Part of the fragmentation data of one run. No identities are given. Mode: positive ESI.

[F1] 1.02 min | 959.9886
179.0236  100
218.9622  67
715.0639  82
750.6359  71
789.6026  84
794.6437  75
846.6554  67
861.8428  67

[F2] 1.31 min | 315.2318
65.0409  24
115.0742  27
134.9586  27
149.9393  28
162.9733  23
178.9463  38
180.9816  59
184.1510  22
203.1070  34
206.9712  25
211.0193  23
214.9169  27
240.9872  71
253.2094  29
254.9097  30
256.9590  39
271.9136  23
277.2229  23
297.0357  26
313.1324  25
313.1641  31
313.2081  100

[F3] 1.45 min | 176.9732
97.9939  31
98.9925  17
99.9890  9
101.0025  70
106.9988  92
107.9974  19
108.9973  10
116.0045  100
118.0056  11
125.0099  26
126.0101  13
130.1220  16
134.9554  21
137.0009  35
145.9836  10
146.0059  52
147.0035  10
150.0220  10
156.9599  14
157.9639  11
158.1154  28
173.0244  9

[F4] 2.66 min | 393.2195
101.0041  67
109.1048  62
126.9760  76
142.0708  63
149.0215  100
152.9977  66
153.0297  61
167.0319  66
179.0385  58
201.9192  66
214.9186  68
232.0586  58
236.7448  63
274.7220  68
291.0993  62
294.1121  59
317.0519  68
333.9478  61
345.2285  70
362.1372  74
375.1746  63
390.2669  95

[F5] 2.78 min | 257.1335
51.9222  27
119.0810  27
129.0340  34
132.0377  27
134.9559  42
155.0883  31
160.1368  30
163.0817  27
166.1047  27
178.9427  66
181.0387  28
185.0695  29
187.1029  30
196.9517  41
197.1180  78
203.1514  31
211.0892  30
219.0965  35
237.1042  61
240.1115  28
242.1030  29
255.1209  100

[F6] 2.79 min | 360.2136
117.0698  24
136.0612  100
143.0856  29
158.9678  27
162.0754  42
174.0541  22
175.1165  22
199.0962  22
223.0110  26
227.1733  21
244.1045  24
250.0858  22
260.0498  22
265.1453  30
268.1677  26
276.1192  30
276.9962  22
282.1039  23
302.0839  29
316.0005  26
331.1331  25
343.1595  22

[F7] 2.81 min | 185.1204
97.9685  41
98.9842  100
101.0801  22
105.0653  29
117.0396  25
123.0808  19
123.9887  19
125.0480  22
127.0155  19
127.0949  23
131.0242  23
135.0458  26
137.0677  36
141.9593  60
145.1049  24
153.9593  23
156.0455  26
159.9690  27
163.9647  19
166.9988  24
175.0980  19
183.0786  22

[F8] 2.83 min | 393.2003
109.1000  42
115.0458  35
121.0654  45
133.0986  38
149.0226  42
152.9460  49
159.1259  35
175.1032  35
179.0997  37
206.1206  69
210.0853  42
229.1181  39
242.1338  42
248.1413  35
257.0257  41
331.1435  38
336.1918  47
345.1101  35
349.0737  35
356.1555  35
376.2277  38
391.2075  100

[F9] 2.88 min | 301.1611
119.0875  45
153.0914  100
161.0195  51
162.9704  45
165.0906  47
209.1391  47
209.1923  46
212.9888  42
218.1019  44
227.0834  46
230.1165  52
235.1370  41
237.1371  47
241.0687  43
245.0454  65
257.1504  45
258.9695  43
274.1189  48
280.0953  47
281.1489  49
299.1469  64
299.1912  56

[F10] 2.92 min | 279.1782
102.0589  5
105.0693  17
106.0766  8
112.0392  7
122.0949  9
125.0592  6
140.0735  5
156.0978  6
158.0793  10
159.0808  5
175.1586  5
190.1228  29
191.1251  5
199.1658  5
207.0733  7
219.0975  6
233.1281  100
233.1764  5
234.1290  18
245.1535  5
260.2038  10
267.0998  5

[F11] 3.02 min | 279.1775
105.0698  18
141.1449  8
149.0213  8
151.0788  8
162.9743  12
175.1191  9
179.0359  8
190.1223  17
191.1108  9
203.1400  8
207.1019  8
224.0793  9
230.0017  9
233.1277  100
234.1345  13
236.1176  8
239.1117  10
240.1037  8
246.1017  8
255.1500  8
261.1486  11
272.7761  8

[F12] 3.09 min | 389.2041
135.0419  56
149.0603  41
150.0635  58
159.0885  27
161.0954  41
175.0681  44
244.1462  28
245.1125  33
273.1873  30
281.0356  27
287.1621  30
301.1461  28
302.1432  35
303.0777  32
303.1224  33
305.1844  29
328.2484  27
343.1536  58
371.0656  28
372.1757  34
386.3970  28
387.1770  100

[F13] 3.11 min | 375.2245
107.0855  19
132.0468  15
139.0368  13
161.1257  15
176.1030  14
178.1504  14
184.1773  12
198.0497  12
227.1945  13
234.1920  14
259.0849  15
264.1419  12
275.1975  14
293.9930  13
297.1484  14
305.1635  13
313.1839  14
331.2370  13
347.8928  16
359.1835  14
360.1992  13
373.1967  100

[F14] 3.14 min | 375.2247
131.0881  48
136.0701  29
141.0716  29
153.0470  29
161.0978  33
163.0690  29
163.1097  31
168.0986  37
171.0374  29
179.1105  31
203.1458  37
222.0611  33
227.1794  33
243.0919  29
289.0996  36
289.1436  34
312.3004  31
355.2512  29
357.2000  29
373.1597  50
373.1985  100
373.2692  45

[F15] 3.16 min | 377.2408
120.8335  14
143.0703  7
149.0941  7
171.8112  7
179.0572  7
189.1180  7
201.0775  7
221.1367  7
221.2344  7
233.1198  7
243.0981  10
245.1909  7
250.1236  7
251.1318  8
259.1616  8
262.1143  7
281.1688  8
297.1766  11
311.1618  10
343.1758  8
359.2143  8
375.2138  100

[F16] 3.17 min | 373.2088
95.0851  59
98.9763  60
109.1028  57
117.0698  57
135.1199  70
136.9676  61
137.0934  56
144.0561  65
149.0553  71
161.1316  59
176.1107  59
179.1105  59
186.0889  57
188.1154  61
199.1181  60
230.0802  56
239.1763  56
275.2469  71
320.2234  57
354.1941  59
371.1420  69
371.1865  100

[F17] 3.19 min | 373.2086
121.1005  32
123.0841  31
129.0680  37
147.0816  27
150.1326  31
153.1185  27
183.1415  29
194.9891  29
205.0792  28
207.0590  30
219.1760  28
241.1596  27
244.1947  32
269.0256  31
269.1823  29
278.0341  32
279.1169  28
280.1653  29
321.2396  56
357.2011  28
371.1536  29
373.2034  100

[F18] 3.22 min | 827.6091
113.0608  35
150.1383  46
156.0932  37
173.0421  43
199.1294  35
249.0547  38
297.1132  51
352.1671  34
380.1603  38
382.2352  34
413.2234  39
416.1982  40
445.1714  42
445.2427  34
469.2553  35
473.1758  34
490.2034  39
513.1902  35
622.2424  45
768.5598  56
814.7995  41
825.9681  100

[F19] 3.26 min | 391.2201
135.0386  19
150.0641  22
151.0642  13
173.0919  14
175.0696  12
191.0698  30
231.1260  13
245.1167  13
246.1589  15
247.1286  25
262.1165  100
263.1176  13
277.1819  15
287.1587  87
288.1710  14
294.1261  15
303.1211  81
304.1258  12
373.1989  18
374.2057  15
389.1913  42
389.2286  17

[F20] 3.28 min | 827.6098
96.0169  35
132.9885  38
206.1322  32
246.0736  32
262.1562  33
272.0830  39
356.1144  34
359.1819  33
375.1980  32
387.2161  36
398.1955  34
399.2089  57
417.1852  39
466.2852  37
468.1479  34
473.1519  37
503.1944  35
534.2535  35
767.5586  100
768.5561  54
785.1752  33
825.5696  79

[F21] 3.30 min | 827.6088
91.0572  45
272.1093  48
275.1974  50
299.1991  48
317.2081  43
370.2071  45
371.1650  49
384.0699  47
401.2554  43
408.2360  45
411.1949  45
429.1846  44
453.2657  44
463.2090  43
598.2708  46
608.1934  43
687.2836  48
767.5640  100
768.5614  76
824.5483  55
825.4218  47
825.5732  75

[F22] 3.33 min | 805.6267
109.1028  26
175.1504  27
211.1461  27
275.2018  43
293.2089  47
301.2127  30
303.2646  33
335.2639  24
391.2110  25
437.2536  31
619.5074  26
673.5364  24
691.5483  29
692.5519  30
709.5607  36
727.5739  34
751.5671  36
769.5812  49
770.5810  48
787.5928  100
788.5918  39
789.5929  26

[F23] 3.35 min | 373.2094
133.1054  60
136.0649  61
137.0421  60
141.1306  64
145.1005  61
149.0940  60
153.0937  100
159.1179  67
201.0970  71
269.0971  60
270.9841  65
284.2236  61
297.1643  61
309.1567  64
317.2139  93
320.2527  60
327.1598  83
335.9437  65
353.1811  92
355.1910  93
357.2107  61
371.1806  83

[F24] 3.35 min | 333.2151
105.0679  55
117.0503  29
134.0669  30
145.0656  53
152.1152  35
159.1165  29
167.0884  34
167.1390  38
169.0984  44
187.1125  43
187.1518  32
218.1623  29
227.1161  34
233.1465  52
255.1403  40
263.0977  37
269.1897  45
279.2430  30
299.1981  100
315.1934  59
317.2095  76
331.1840  88

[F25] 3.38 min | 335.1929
119.0852  21
131.0833  16
133.0641  24
159.1138  19
177.1236  18
179.9646  17
185.0910  16
187.1128  17
213.1250  15
233.1160  14
281.1898  16
287.2002  18
289.2160  17
297.1830  21
299.2009  47
315.1967  24
317.2117  53
318.2113  27
332.2258  23
332.2368  25
333.2030  100
333.2594  15

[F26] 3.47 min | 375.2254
95.0811  9
107.0874  9
136.0615  12
143.0879  16
149.0576  10
149.0989  10
165.0342  11
173.0995  9
185.0943  12
221.1158  12
247.1109  9
264.2450  10
265.1483  11
299.1607  27
302.2241  10
317.1404  11
317.1685  14
327.9558  10
340.1920  14
356.1892  12
367.2031  10
373.1979  100

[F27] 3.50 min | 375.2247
111.0425  9
179.0710  10
180.0946  9
183.0498  10
225.0246  11
227.1402  9
227.2152  11
230.0136  10
239.0500  11
248.0316  9
250.1487  9
261.2192  10
266.1280  10
287.1221  13
289.1983  10
307.1410  12
331.0663  10
332.1137  9
341.0626  13
349.0031  10
373.1972  100
373.2688  11

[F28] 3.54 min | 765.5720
134.1061  89
161.0901  84
171.0737  86
193.0844  91
229.0789  79
229.1000  79
238.1646  79
312.0082  79
337.2070  100
365.2570  75
391.2363  84
397.1237  79
397.1885  89
397.2387  77
441.2785  80
472.2169  93
484.7017  89
539.2604  88
614.9799  89
649.4901  82
673.4128  82
763.5322  100

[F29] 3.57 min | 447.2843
108.0907  71
183.1171  65
193.1702  72
209.0396  63
209.0885  65
229.1573  77
230.1133  67
265.2165  65
298.2358  76
309.1254  71
316.2693  72
344.1829  68
358.2770  63
359.2184  65
360.2952  80
377.2360  65
389.2393  65
413.2433  72
415.7757  75
417.2054  65
417.6526  64
444.2267  100

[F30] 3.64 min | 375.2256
133.0641  18
154.0383  18
168.0959  24
180.0759  20
202.0889  19
228.1100  32
229.1964  18
231.1355  24
232.1799  18
239.1393  19
246.1207  100
253.2029  20
263.1223  25
265.1128  23
283.1945  20
287.1265  29
301.2162  19
320.3241  19
328.1812  24
336.7650  20
357.1990  28
373.1979  66

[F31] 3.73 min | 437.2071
109.0632  34
130.1314  34
228.1188  40
231.1074  38
239.1629  33
249.1077  41
265.0769  36
275.0913  36
276.1949  34
294.1869  34
329.6987  36
334.2094  35
348.2707  34
357.1982  81
361.2323  45
380.1479  34
397.1560  35
403.2404  41
417.7213  32
425.2473  36
435.2238  90
435.2735  100

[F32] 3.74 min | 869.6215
141.0549  28
181.1161  34
299.7221  27
371.1261  28
372.1582  27
405.1150  28
434.2951  28
437.1966  52
453.1652  100
454.1697  54
465.7260  37
499.2593  33
512.1123  27
698.3723  29
701.4734  27
708.7610  29
725.9994  34
734.0975  29
750.5814  30
809.5777  78
847.7672  29
867.6011  29

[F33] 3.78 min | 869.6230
158.0155  14
270.9708  17
275.1919  14
281.1316  16
299.2847  15
330.7293  16
366.8978  14
377.0539  14
397.2146  16
404.7701  14
437.1954  16
453.1615  53
454.1743  24
479.2180  14
749.5323  32
751.5630  17
809.5673  100
810.5690  58
849.6242  19
853.3185  18
867.0764  15
867.6450  24

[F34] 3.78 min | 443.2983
115.1012  28
167.1037  27
207.1245  30
211.1307  31
224.1445  29
229.1480  27
233.1176  31
257.1978  29
263.1315  31
302.1906  29
349.1727  32
367.2296  38
368.2605  28
383.7646  69
395.2549  31
404.2708  48
404.7672  31
413.2747  100
413.7708  46
414.2845  32
425.2350  30
435.2951  31

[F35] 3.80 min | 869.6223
179.1183  14
257.0383  14
276.1655  15
287.1770  14
373.7841  20
395.1908  19
437.2035  20
443.7861  24
453.1662  100
454.1636  18
455.1607  25
613.3766  14
656.8395  15
663.1281  14
749.5455  34
807.8880  14
809.5725  99
810.5810  64
811.5739  16
866.5822  20
867.1008  18
867.5797  18

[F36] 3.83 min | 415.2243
107.0924  10
119.0853  100
120.0889  9
133.0641  10
135.0810  25
169.1036  8
185.0910  13
187.1463  8
189.1664  9
209.0509  9
239.1607  18
287.9937  10
303.2677  13
307.2595  11
309.2511  9
310.7684  11
315.0846  10
317.1687  9
335.2125  9
343.0832  10
359.2267  9
407.3293  9

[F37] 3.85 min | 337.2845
117.0718  6
118.0861  6
125.0947  6
133.1020  5
141.0549  6
141.1306  7
153.1749  6
161.0925  7
163.1502  6
165.1262  6
179.1052  5
209.0394  5
219.1271  7
228.1580  6
268.1264  12
278.1133  5
283.1710  5
299.2012  8
301.2121  8
319.2216  7
335.1731  8
335.2172  100

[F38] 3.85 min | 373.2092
157.0789  52
158.9677  100
173.9830  66
188.0758  61
202.0209  52
228.1039  66
230.9713  53
235.1672  51
239.1685  64
263.9959  57
275.1475  55
280.1149  57
300.0600  57
305.1595  52
309.1461  56
313.8881  62
329.1245  65
330.1253  51
332.2223  62
333.1879  57
335.6737  68
355.1832  69

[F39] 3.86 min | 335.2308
119.0526  43
121.1069  52
141.0431  44
143.0902  45
153.0592  40
158.1057  43
159.1183  44
171.1205  42
173.1335  45
189.1254  49
200.1020  46
203.1086  41
205.1217  49
216.1310  48
219.1374  42
231.1378  62
261.0743  43
297.1814  40
301.2160  45
315.1956  47
319.2204  53
333.2062  100

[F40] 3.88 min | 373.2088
133.9931  44
153.0468  49
159.1157  65
164.1099  45
187.0020  50
191.0720  62
201.1308  46
207.1417  50
217.1650  45
237.1735  50
239.1586  67
244.1197  46
278.2162  60
301.2401  51
315.2206  47
317.1124  47
327.7430  47
344.2268  48
351.2409  49
355.1869  67
357.2160  100
362.2430  46

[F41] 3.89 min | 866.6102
161.1304  32
175.1490  30
187.1544  31
229.1631  26
283.2311  27
288.0308  29
303.2226  29
368.9402  29
393.1279  26
417.2253  26
443.7817  27
513.5455  28
589.4432  31
617.3767  28
637.5076  41
638.5151  38
747.1503  26
809.5706  32
809.6367  29
847.6110  100
848.6177  48
863.7833  31

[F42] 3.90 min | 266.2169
143.0497  33
145.0182  60
146.0286  32
147.0356  32
171.1074  33
187.0102  30
192.1286  39
196.1327  35
201.0202  41
210.1372  34
221.1572  41
236.1531  100
241.1963  33
245.1604  94
246.1635  36
247.0483  31
247.1439  65
251.2041  37
253.1446  39
257.1564  34
259.0973  48
264.1954  68

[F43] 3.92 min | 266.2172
81.9910  39
111.1159  39
127.0073  41
159.0104  38
163.0333  36
167.1038  37
179.1716  35
201.0575  36
215.0732  46
223.2055  45
229.0487  46
234.1216  47
236.1510  41
238.1216  37
239.8845  52
243.0637  55
245.0691  40
245.0909  45
245.1564  100
246.1576  42
249.0983  43
264.1957  76

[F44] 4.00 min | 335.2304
119.0808  44
131.0892  41
134.9809  45
137.0579  40
138.0614  45
143.0902  53
149.0186  42
155.0823  71
161.0950  42
163.0891  51
175.1505  48
193.0806  70
220.1520  52
243.1350  47
261.1418  45
266.2107  87
291.1500  44
303.6732  45
307.1164  42
317.2092  87
320.1529  41
333.2007  100

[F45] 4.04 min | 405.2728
134.9971  66
135.0364  70
139.0764  76
145.1233  86
185.0557  73
210.1083  100
211.0009  76
227.1070  100
228.1068  71
232.1311  80
268.9631  71
290.9734  83
304.1312  73
311.2351  66
317.6793  68
325.2007  70
332.0989  66
385.0294  83
385.0841  86
390.2133  75
399.2083  68
403.2428  75

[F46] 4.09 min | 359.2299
99.0791  8
111.0844  6
145.0969  6
151.0762  8
171.1204  7
177.1659  6
179.0650  6
185.0991  13
217.1523  7
233.9175  8
252.1229  9
261.9143  9
279.1165  7
282.8964  6
288.8556  6
301.2158  17
302.2271  7
318.8972  6
319.2242  7
339.1934  14
356.2793  6
357.2017  100

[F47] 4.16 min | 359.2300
91.0495  31
137.0468  29
143.0903  32
167.1014  34
178.9853  26
193.0872  26
203.0265  33
226.9476  26
229.1031  38
234.9324  31
271.1055  27
281.1654  31
291.1605  29
291.2250  26
301.2577  26
314.1423  26
317.2115  27
319.9574  26
339.2234  27
341.1937  33
342.1699  27
357.2044  100

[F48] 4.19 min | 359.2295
127.0568  18
129.0747  19
145.0995  19
168.0882  18
186.0509  18
191.0985  18
207.1420  18
209.1087  20
210.1345  18
224.0256  21
256.2192  18
288.9222  22
297.1062  20
301.1333  21
301.2067  28
310.9617  18
314.2208  18
327.9488  18
329.1645  22
339.2019  20
357.1989  100
357.3096  18

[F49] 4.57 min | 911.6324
247.0517  48
295.1985  33
339.1872  38
359.2195  37
437.9697  33
457.0486  39
477.1471  38
488.8205  33
590.9330  33
621.7850  37
647.2404  38
684.0003  35
784.4078  33
825.0281  33
835.3325  43
851.5791  100
852.5881  67
852.6479  34
853.5872  32
855.6121  37
908.3119  40
909.4879  32

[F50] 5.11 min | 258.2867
111.1139  45
129.0160  30
134.0854  33
134.9649  47
150.1336  45
157.0191  35
176.9860  30
179.9695  38
186.0862  29
198.1896  41
201.0436  29
219.0905  34
222.1856  33
224.9172  37
225.1441  32
239.2102  32
240.0913  40
240.2625  24
241.2608  38
256.2638  100

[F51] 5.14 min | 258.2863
103.0748  67
128.0705  39
130.9172  52
139.0836  48
141.9547  57
158.1233  39
172.1035  72
174.0672  63
176.0077  44
185.2319  54
197.1543  39
204.9680  48
219.2113  45
228.0921  40
228.1462  60
232.9356  49
233.0906  42
234.9447  49
243.1756  61
249.8939  47
256.2638  100

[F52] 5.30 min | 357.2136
137.0469  57
177.1182  70
184.9532  69
185.0263  55
200.0545  60
225.0577  64
253.1862  79
257.9170  61
274.9269  61
275.1721  100
281.1651  78
288.9210  58
294.8912  57
297.0722  64
312.8917  58
316.2025  78
316.8823  64
330.0573  58
348.1861  90
348.8957  58
355.1961  75
355.2787  75

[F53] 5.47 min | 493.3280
120.0603  51
127.0343  48
155.0717  100
186.0905  49
202.1060  59
226.9993  40
239.2379  62
288.9233  57
289.8817  48
294.2385  47
305.2224  46
329.8907  44
334.1698  46
367.9589  49
380.1368  41
385.1666  41
389.1962  53
413.2732  46
427.2859  54
432.3072  64
433.9308  44
453.3080  47

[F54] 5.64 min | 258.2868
98.0261  42
103.0727  32
109.0965  32
119.1222  33
139.1117  33
159.0757  29
186.0508  31
189.9529  29
193.2033  34
205.1902  35
231.9676  39
237.1450  40
239.1485  40
246.1515  42
255.1562  45
256.1201  34
256.1841  38
256.2664  33
256.2993  100

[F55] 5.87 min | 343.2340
114.9669  18
132.0628  18
133.0825  25
153.1282  18
204.1766  19
208.2002  18
211.1512  28
247.2393  24
279.0536  29
279.2232  19
283.1712  20
286.3044  20
297.0959  17
303.2333  19
310.9546  19
321.2188  21
321.7772  19
322.1612  23
325.2122  100
326.2139  52
327.2064  24
341.2130  23

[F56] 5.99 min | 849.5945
209.1518  40
229.1332  35
284.9052  34
343.2273  40
385.0962  38
411.2229  52
432.1498  34
519.7751  42
530.3916  35
627.1656  35
628.9666  38
668.3407  34
711.5199  38
730.5169  45
730.5543  36
788.6697  46
789.5517  71
790.5408  100
791.5760  38
799.0489  35
831.5596  58
847.8666  38

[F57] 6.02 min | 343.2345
105.0684  9
169.0545  8
183.0659  10
195.0084  8
205.0733  11
246.1171  8
267.1647  8
275.2236  9
277.2081  8
298.2392  8
307.1654  11
324.7596  10
325.2156  100
326.2218  16
327.1966  8
327.2282  14
329.2113  8
340.6915  10
341.1609  12
341.1858  13
341.2016  14
341.2158  10

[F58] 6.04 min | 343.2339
111.1160  11
160.1342  13
218.9079  11
219.1288  10
242.1092  12
254.9052  12
264.1028  12
277.2712  11
278.9107  11
282.1874  14
291.1673  14
315.2297  13
325.0109  13
325.2151  100
326.2146  11
327.2206  10
328.1939  11
341.1685  12
341.1943  13
341.2231  11
341.2557  9

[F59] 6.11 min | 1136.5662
124.1196  10
158.9604  9
162.0947  10
169.1039  8
207.1565  9
244.1323  100
245.1361  30
403.2154  8
619.2919  9
620.2990  9
632.9014  10
659.2452  8
760.3126  12
773.8127  8
795.3130  9
808.5458  8
893.4011  60
893.4897  10
894.4120  54
895.4131  17
995.4623  8
1091.3585  8

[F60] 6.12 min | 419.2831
127.1534  71
149.0251  73
159.0006  86
213.1138  88
216.1050  64
227.1944  68
259.1329  69
293.9896  64
301.1440  63
308.6640  100
315.1840  83
318.2051  63
339.0775  80
345.2030  69
357.1181  68
388.2469  73
395.2307  66
403.0835  66
408.7732  83
416.7466  71
417.1651  80
417.2447  64

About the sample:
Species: Cyanobacteria
MS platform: maXis
Preparation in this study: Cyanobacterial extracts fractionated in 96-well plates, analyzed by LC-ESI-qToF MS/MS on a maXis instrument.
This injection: method: LC-ESI-qToF MS/MS, maXis
Title: Cyanobacteria
MassIVE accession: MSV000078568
